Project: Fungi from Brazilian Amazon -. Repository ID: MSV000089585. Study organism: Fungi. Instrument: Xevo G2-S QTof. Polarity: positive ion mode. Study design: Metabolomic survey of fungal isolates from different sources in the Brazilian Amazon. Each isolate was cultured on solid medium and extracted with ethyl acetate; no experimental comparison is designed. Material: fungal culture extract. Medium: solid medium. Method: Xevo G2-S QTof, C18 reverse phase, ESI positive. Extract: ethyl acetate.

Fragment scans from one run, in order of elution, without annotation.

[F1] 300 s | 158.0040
(158.0043,2281) (148.0200,949) (147.0790,699) (144.0560,719) (144.0002,879)
(143.1627,609) (143.0404,3237) (141.9581,2008) (139.9609,629) (139.0209,670)
(133.1009,622) (130.0079,6436) (128.9499,1938) (128.0648,859) (125.9862,4343)
(123.1161,719) (121.0999,999) (120.0244,6265) (119.0847,1099) (116.0621,864)
(115.0516,1509) (113.9640,3018) (112.0203,3057) (111.9838,969) (111.0392,1082)
(111.0280,1188) (111.0197,6982) (110.0199,10000) (106.9912,1079) (104.0278,700)
(102.0338,6733) (102.0127,5190) (101.0119,707)

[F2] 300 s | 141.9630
(139.0550,484) (130.0784,484) (129.9086,588) (129.0697,1694) (128.0594,1060)
(127.0587,726) (120.0245,10000) (117.0646,674) (117.0341,432) (116.0642,1210)
(116.0556,674) (115.0525,2957) (114.0437,484) (111.0452,501) (109.0609,432)
(104.0054,363) (102.9964,518) (102.0881,398) (102.0184,1134) (102.0125,4443)
(100.9748,933)

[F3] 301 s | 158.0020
(158.0035,3179) (144.0580,479) (143.9960,228) (143.0426,462) (141.9606,630)
(139.9879,475) (135.9445,206) (133.0991,245) (133.0651,440) (130.9681,226)
(130.1610,238) (130.0090,1949) (128.9519,690) (125.9868,965) (125.0035,389)
(121.0068,213) (120.0235,2357) (119.0849,750) (117.9336,216) (116.9769,667)
(115.0507,289) (112.0188,830) (111.0388,390) (111.0203,1447) (110.0196,1847)
(107.9955,227) (106.9923,10000) (105.0702,426) (102.0339,2415) (102.0136,1600)

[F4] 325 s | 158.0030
(158.0014,4509) (148.0158,540) (143.0400,1416) (141.9588,1731) (139.9883,1337)
(137.0931,743) (137.0583,600) (133.1013,631) (131.0458,795) (130.9664,1636)
(130.0064,6099) (128.9492,2323) (125.9848,2693) (123.0457,737) (120.0230,6777)
(118.0675,660) (118.0625,654) (115.0530,1242) (113.9613,1584) (112.0160,3657)
(111.9843,677) (111.0193,10000) (110.0191,6953) (109.0231,1165) (106.9960,801)
(106.9892,1572) (105.0443,505) (102.0329,9048) (102.0133,4617)

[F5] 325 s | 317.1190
(317.1163,10000) (301.1788,63) (300.1089,880) (299.1611,80) (299.1057,3030)
(297.0515,211) (292.1121,66) (292.1021,123) (291.1001,527) (285.0924,63)
(280.0591,72) (280.0451,63) (279.0715,81) (279.0430,826) (232.1063,141)
(176.0771,81) (175.0754,372) (174.0705,77) (174.0627,65) (173.0605,134)
(145.0634,369)

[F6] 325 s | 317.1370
(303.0948,1599) (302.0922,3860) (300.1084,3513) (299.1066,9600) (299.0686,393)
(297.0558,460) (292.1049,1388) (291.1007,6860) (289.1198,498) (287.1021,411)
(286.0961,826) (285.0893,3369) (284.0829,3433) (279.0434,3811) (271.1119,475)
(269.0922,1016) (268.0902,2532) (267.0793,583) (260.1417,587) (257.0971,550)
(232.1111,1141) (225.0906,798) (211.0777,652) (189.0879,378) (187.0744,656)
(175.0735,2208) (174.0656,1094) (173.0591,4053) (161.0593,475) (160.0509,717)
(155.0481,511) (154.0623,493) (146.0698,889) (145.0644,10000) (117.0681,399)
(107.0495,532)

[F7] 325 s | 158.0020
(158.0023,2561) (154.9885,213) (144.0602,274) (143.0401,388) (141.9617,249)
(133.0648,430) (131.0481,402) (130.0070,1373) (128.9565,245) (128.9496,460)
(125.9869,1115) (125.0015,1008) (123.0454,264) (121.0638,250) (120.0224,1871)
(116.9806,544) (116.9737,581) (115.9651,296) (115.0534,540) (113.9634,726)
(112.0186,963) (111.0394,512) (111.0249,472) (111.0198,1350) (110.0193,2942)
(109.0216,388) (106.9918,10000) (105.0711,301) (104.0319,264) (102.0336,2646)
(102.0127,856)

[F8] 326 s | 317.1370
(302.0905,2358) (299.1035,682) (292.1017,638) (291.0989,1975) (286.0946,1311)
(285.0865,2539) (284.0797,4993) (276.0748,2170) (274.0971,1558) (273.0869,583)
(269.0911,930) (268.0864,2656) (267.0775,1169) (260.0806,681) (259.0732,862)
(257.0933,1292) (256.0857,2739) (240.0893,844) (239.0846,916) (235.0523,933)
(231.0781,864) (191.0679,528) (187.0737,1194) (175.0741,742) (174.0628,666)
(173.0586,2078) (160.0516,1519) (146.0669,1470) (145.0994,659) (145.0632,10000)
(127.0532,840) (118.0746,562) (117.0685,1968) (115.0525,547) (107.0474,700)
(105.0704,673)

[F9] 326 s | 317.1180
(285.0880,1130) (284.0813,2534) (276.0759,2448) (274.0932,1153) (273.0901,2118)
(268.0866,2932) (259.0726,1749) (257.0898,2661) (256.0849,5361) (255.0788,5522)
(248.0780,837) (245.0945,2394) (241.0969,941) (240.0884,2039) (239.0833,4490)
(231.0790,1879) (229.1002,815) (228.0916,2430) (227.0856,1219) (226.0779,1201)
(217.0439,1115) (215.0820,1087) (205.0070,982) (202.0760,925) (172.0498,1738)
(160.0487,863) (146.0668,1169) (145.0634,10000) (143.0820,858) (142.0744,1127)
(129.0690,963) (127.0533,2322) (121.0620,916) (119.0855,1193) (117.0686,3870)
(115.0527,3687)

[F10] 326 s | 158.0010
(157.9988,2297) (147.0791,3057) (144.0554,1364) (143.0389,1625) (141.9560,1553)
(139.9831,934) (133.0643,1669) (132.0582,990) (131.0478,1283) (130.0065,3875)
(129.0712,772) (128.9484,1106) (125.9858,5054) (125.0022,1508) (121.0061,801)
(120.0222,8237) (119.0847,1459) (118.0659,744) (118.0406,1259) (116.9753,894)
(115.0543,2800) (115.0447,793) (113.9618,2183) (112.0170,4290) (111.9835,1630)
(111.0395,1145) (111.0189,7983) (110.0189,9434) (106.9910,4373) (105.0703,1158)
(105.0667,778) (105.0394,982) (103.0546,2445) (102.0333,10000) (102.0133,6372)

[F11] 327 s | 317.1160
(303.0953,675) (302.0909,1753) (299.1044,946) (291.0982,1708) (286.0932,1595)
(285.0876,3425) (284.0809,5933) (276.0773,2598) (274.0987,1143) (269.0922,1604)
(268.0861,4551) (267.0777,853) (259.0732,1140) (257.0919,1377) (256.0858,3938)
(255.0734,845) (240.0932,1053) (239.0848,1084) (235.0541,627) (187.0738,903)
(175.0714,950) (174.0676,998) (173.0583,3347) (160.0517,926) (159.1166,870)
(147.0776,673) (146.0667,1912) (145.0993,891) (145.0637,10000) (127.0534,956)
(125.0228,606) (119.0824,789) (117.0684,2368) (115.0535,895) (109.0636,767)
(107.0832,1045)

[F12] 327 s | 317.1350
(285.0880,2039) (284.0796,2920) (283.0698,1263) (276.0732,2097) (273.0885,2317)
(269.0914,1758) (268.0854,3569) (257.0925,3220) (256.0834,5620) (255.0781,9673)
(247.0702,1133) (245.0941,1232) (240.0929,1567) (240.0825,1217) (239.0836,7041)
(231.0773,2754) (228.0908,2556) (227.0832,3301) (202.0760,1489) (181.0621,1201)
(160.0497,1051) (146.0676,1133) (145.1001,1133) (145.0629,10000) (133.0622,1115)
(131.0482,1377) (130.0389,1166) (129.0686,1790) (128.0588,1377) (127.0521,1700)
(121.0627,1337) (118.0710,1196) (117.0693,3584) (115.0524,4231) (107.0467,1217)
(105.0697,1954)
